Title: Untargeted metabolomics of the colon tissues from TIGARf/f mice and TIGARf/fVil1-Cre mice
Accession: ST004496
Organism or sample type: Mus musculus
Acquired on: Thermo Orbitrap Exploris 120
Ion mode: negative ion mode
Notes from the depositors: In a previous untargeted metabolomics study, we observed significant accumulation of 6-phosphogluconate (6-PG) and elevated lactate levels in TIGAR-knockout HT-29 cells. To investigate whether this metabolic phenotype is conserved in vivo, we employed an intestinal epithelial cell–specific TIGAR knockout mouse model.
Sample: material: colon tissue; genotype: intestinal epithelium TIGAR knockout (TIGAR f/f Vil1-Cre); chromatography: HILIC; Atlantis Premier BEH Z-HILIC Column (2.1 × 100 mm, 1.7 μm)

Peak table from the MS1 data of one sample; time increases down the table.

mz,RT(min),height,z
197.057,6.57,5.1e5,-
615.135,6.57,4.9e5,1
196.994,6.57,3.7e5,-
95.025,6.57,3.5e5,-
254.078,6.57,3.8e6,-
201.071,6.57,1.3e6,1
296.565,6.57,1.0e6,-
826.075,6.57,9.7e5,-
992.093,6.57,7.0e5,-
825.908,6.57,6.0e5,3
254.982,6.57,5.2e5,-
609.129,6.57,3.7e5,-
226.942,6.58,2.2e6,-
179.056,6.58,1.1e6,-
169.062,6.58,1.0e6,-
98.025,6.58,4.6e5,-
326.043,6.58,4.2e5,-
228.051,6.58,3.8e5,-
408.046,6.58,3.8e5,-
203.050,6.58,2.3e6,1
244.952,6.58,7.8e5,-
991.691,6.58,6.9e5,-
100.004,6.58,4.5e5,-
316.561,6.58,3.6e5,-
286.050,6.59,3.6e6,-
166.975,6.59,1.9e6,-
427.053,6.59,1.9e6,1
426.057,6.59,4.6e5,-
71.014,6.59,3.9e5,-
175.018,6.59,1.6e6,-
156.936,6.59,1.3e6,-
649.101,6.59,8.4e5,-
148.965,6.59,6.8e5,-
635.121,6.59,4.9e5,1
442.017,6.60,1.6e6,-
185.039,6.60,3.8e5,-
133.014,6.60,3.2e6,-
87.009,6.60,2.4e6,-
287.054,6.60,4.2e5,-
779.127,6.60,3.6e5,-
